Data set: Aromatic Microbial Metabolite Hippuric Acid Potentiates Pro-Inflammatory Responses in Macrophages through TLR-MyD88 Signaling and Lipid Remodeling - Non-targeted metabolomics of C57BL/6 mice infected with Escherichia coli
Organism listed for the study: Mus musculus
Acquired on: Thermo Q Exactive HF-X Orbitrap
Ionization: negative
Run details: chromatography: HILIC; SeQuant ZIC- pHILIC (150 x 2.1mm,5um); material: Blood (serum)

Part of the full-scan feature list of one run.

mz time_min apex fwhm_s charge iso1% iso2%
129.0920 3.12 3.1e6 9 - - -
89.0244 3.14 1.6e6 12 - - -
75.0132 3.14 2.5e5 14 - - -
168.9994 3.16 1.7e5 12 - - -
126.0608 3.18 3.0e6 12 - - -
298.9135 3.18 2.0e5 88 - - -
353.1454 3.18 1.3e5 10 - - -
186.1580 3.22 9.8e4 146 - - -
85.0295 3.23 9.2e5 20 - - -
75.0149 3.23 1.9e5 6 - - -
91.0234 3.23 1.0e5 7 - - -
87.0451 3.25 4.9e6 19 - - -
171.1390 3.25 3.0e6 8 - - -
75.0063 3.25 1.7e5 11 - - -
76.0121 3.27 1.7e6 19 - - -
75.0035 3.27 2.3e5 19 - - -
337.8981 3.27 1.2e5 10 - - -
165.0921 3.27 9.8e4 22 - - -
93.0013 3.29 1.2e6 8 - - -
170.9968 3.29 9.2e5 79 - - -
396.8651 3.29 1.5e5 8 - - -
358.8805 3.29 1.3e5 12 - - -
171.1390 3.31 3.0e6 5 - - -
183.0679 3.31 4.4e5 34 - - -
87.0451 3.33 5.0e6 7 - - -
73.0295 3.33 3.4e6 6 - - -
129.0921 3.33 3.2e6 5 - - -
184.0735 3.33 1.7e5 10 - - -
91.0231 3.33 1.5e5 5 - - -
76.9700 3.40 7.5e5 15 - - -
73.0295 3.42 3.5e6 7 - - -
129.0921 3.42 3.3e6 7 - - -
171.1390 3.42 2.9e6 7 - - -
84.0091 3.42 1.6e6 33 - - -
173.0454 3.42 3.6e5 20 - - -
89.0244 3.44 1.8e6 9 - - -
273.0763 3.44 2.3e5 12 - - -
84.0091 3.50 1.5e6 49 - - -
235.9536 3.50 3.4e5 16 - - -
75.0101 3.50 2.9e5 11 - - -
146.9659 3.52 1.8e5 8 - - -
75.0127 3.52 9.8e4 14 - - -
73.0295 3.54 3.4e6 8 - - -
129.0921 3.54 3.2e6 8 - - -
166.0514 3.54 2.1e5 5 - - -
75.0100 3.55 2.7e5 15 - - -
171.1390 3.59 3.1e6 12 - - -
93.0013 3.63 1.2e6 18 - - -
76.9700 3.63 8.1e5 6 - - -
108.0216 3.63 1.2e5 140 - - -
275.9352 3.63 1.0e5 32 - - -
73.0295 3.65 3.7e6 5 - - -
112.9856 3.65 3.6e6 15 - - -
129.0921 3.65 3.2e6 5 - - -
89.0244 3.65 2.0e6 32 1 4 -
199.1704 3.65 1.4e6 27 - - -
392.0319 3.65 1.3e5 51 - - -
220.9363 3.65 1.1e5 84 - - -
73.0295 3.71 3.6e6 7 - - -
166.9936 3.71 8.5e5 34 - - -
166.0516 3.71 2.6e5 18 - - -
87.0451 3.72 5.3e6 16 - - -
112.9856 3.72 3.7e6 7 - - -
95.9801 3.72 8.3e5 87 - - -
167.0537 3.74 1.1e5 27 - - -
215.1289 3.74 1.0e5 28 - - -
93.0013 3.80 1.2e6 22 - - -
213.0153 3.80 4.4e5 152 - - -
440.8724 3.80 1.2e5 65 - - -
279.2330 3.88 3.7e5 5 - - -
87.0451 3.89 5.2e6 6 - - -
167.0537 3.89 1.4e5 19 - - -
239.0439 3.91 2.9e5 17 - - -
85.0295 3.93 9.7e5 9 - - -
258.9211 3.93 5.7e5 94 - - -
380.9055 3.93 1.0e5 54 - - -
87.0451 3.95 5.2e6 8 - - -
73.0295 3.95 3.5e6 18 - - -
115.0400 3.95 9.9e5 25 - - -
417.1171 3.95 2.0e5 24 - - -
257.9248 3.99 1.7e5 83 - - -
197.9579 3.99 1.2e5 97 - - -
157.1217 3.99 9.5e4 8 - - -
172.9578 4.01 9.9e5 40 - - -
336.8985 4.01 5.5e5 83 - - -
199.1704 4.05 1.3e6 10 - - -
276.9316 4.05 3.2e5 96 - - -
170.9969 4.06 9.0e5 7 - - -
121.0295 4.08 5.3e6 5 - - -
184.0711 4.10 1.2e6 6 - - -
95.9801 4.10 8.1e5 22 - - -
76.9700 4.12 8.8e5 30 - - -
470.0091 4.12 2.1e5 91 - - -
87.0451 4.14 4.7e6 7 - - -
335.9022 4.16 1.4e5 63 - - -
129.0921 4.18 3.2e6 7 - - -
166.9936 4.18 1.1e6 51 - - -
184.0711 4.18 1.1e6 17 - - -
135.0662 4.18 4.7e5 5 - - -
414.8760 4.18 1.1e5 18 - - -
199.1704 4.20 1.3e6 35 - - -
172.9578 4.20 1.0e6 15 - - -
93.0013 4.22 1.2e6 10 - - -
170.9969 4.22 1.0e6 8 - - -
76.9700 4.22 8.7e5 16 - - -
343.0724 4.22 1.8e5 17 - - -
411.0899 4.22 1.4e5 47 - - -
73.0295 4.24 3.6e6 18 - - -
89.0244 4.24 1.8e6 63 - - -
115.0400 4.24 9.6e5 28 - - -
285.0746 4.24 1.3e5 23 - - -
315.0852 4.24 1.0e5 19 - - -
135.0662 4.27 4.5e6 6 - - -
695.4293 4.29 2.8e5 16 1 54 -
171.0326 4.29 1.4e5 24 - - -
95.9801 4.33 8.6e5 10 - - -
74.9907 4.33 3.7e5 43 - - -
157.0505 4.33 1.4e5 28 - - -
129.0921 4.35 3.2e6 11 - - -
170.9969 4.35 1.2e6 8 - - -
79.9574 4.35 1.1e5 14 - - -
112.9856 4.37 3.5e6 6 - - -
135.9450 4.37 2.2e5 188 - - -
95.9801 4.41 8.6e5 5 - - -
161.0626 4.41 3.1e5 8 - - -
171.1391 4.42 2.9e6 27 - - -
261.0220 4.42 2.7e5 29 - - -
135.0813 4.42 1.7e5 29 - - -
196.0284 4.42 1.6e5 18 - - -
240.0398 4.42 1.5e5 23 - - -
460.0807 4.42 1.1e5 24 - - -
167.0537 4.42 1.0e5 18 - - -
238.0437 4.44 6.0e5 27 - - -
135.0631 4.44 1.8e5 9 - - -
123.0216 4.44 9.9e4 70 - - -
330.1711 4.46 1.4e5 75 - - -
237.1245 4.48 3.8e6 39 - - -
239.0401 4.48 2.6e6 26 1 5 4
85.0295 4.48 1.2e6 60 - - -
169.0982 4.48 1.1e6 127 - - -
171.0429 4.48 3.1e5 19 - - -
69.0345 4.48 2.9e5 19 - - -
173.0399 4.48 1.4e5 16 - - -
160.0663 4.48 1.1e5 21 - - -
135.0620 4.48 1.0e5 7 - - -
234.9916 4.50 3.1e5 23 - - -
221.0295 4.50 2.4e5 25 - - -
423.1855 4.50 1.9e5 12 - - -
179.0561 4.50 1.5e5 24 - - -
137.9405 4.50 9.6e4 27 - - -
279.1257 4.52 2.4e6 16 1 10 -
76.9700 4.52 9.0e5 16 - - -
177.0224 4.52 4.0e5 20 - - -
181.0718 4.52 2.2e5 17 - - -
342.1214 4.52 2.0e5 17 - - -
353.1438 4.52 1.2e5 29 - - -
198.0619 4.52 1.1e5 18 - - -
422.1891 4.52 1.0e5 14 - - -
262.1449 4.52 9.6e4 99 - - -
278.1293 4.54 5.3e5 17 1 10 44
354.1401 4.54 4.8e5 27 1 18 -
161.0626 4.54 4.2e5 11 - - -
382.1031 4.54 2.3e5 19 - - -
448.1796 4.54 1.5e5 29 - - -
157.0482 4.54 1.1e5 20 - - -
461.0771 4.56 1.9e5 24 - - -
75.0451 4.56 1.2e5 164 - - -
110.9757 4.56 1.2e5 32 - - -
166.0514 4.57 2.5e5 8 - - -
302.0358 4.57 1.3e5 28 - - -
170.9969 4.59 1.2e6 9 - - -
383.0996 4.59 5.1e5 19 1 11 -
428.0837 4.59 1.1e5 20 - - -
137.9866 4.61 4.3e5 69 - - -
450.1281 4.61 1.3e5 24 - - -
299.0067 4.61 1.3e5 32 - - -
237.0916 4.63 2.6e6 36 1 10 5
84.0091 4.63 1.5e6 48 - - -
317.0173 4.63 1.0e6 34 - - -
338.9652 4.63 1.0e5 28 - - -
129.0921 4.65 3.3e6 16 - - -
316.0209 4.65 2.9e5 32 - - -
128.0352 4.67 3.7e5 71 - - -
318.0166 4.67 1.0e5 33 - - -
75.0087 4.69 3.9e6 12 - - -
93.0013 4.69 1.2e6 14 - - -
172.9578 4.69 8.9e5 25 - - -
73.0295 4.71 3.7e6 20 - - -
134.0491 4.71 1.0e6 11 - - -
170.9969 4.73 1.1e6 17 1 4 -
95.9801 4.73 8.7e5 8 - - -
96.9774 4.73 6.0e5 60 - - -
167.0538 4.73 1.0e5 42 - - -
76.9700 4.74 9.4e5 8 - - -
394.9947 4.74 9.6e4 35 - - -
112.9856 4.76 3.5e6 15 - - -
129.0921 4.76 3.3e6 8 - - -
166.0519 4.76 2.4e5 26 - - -
93.0013 4.78 1.1e6 5 - - -
102.0560 4.80 6.4e5 57 - - -
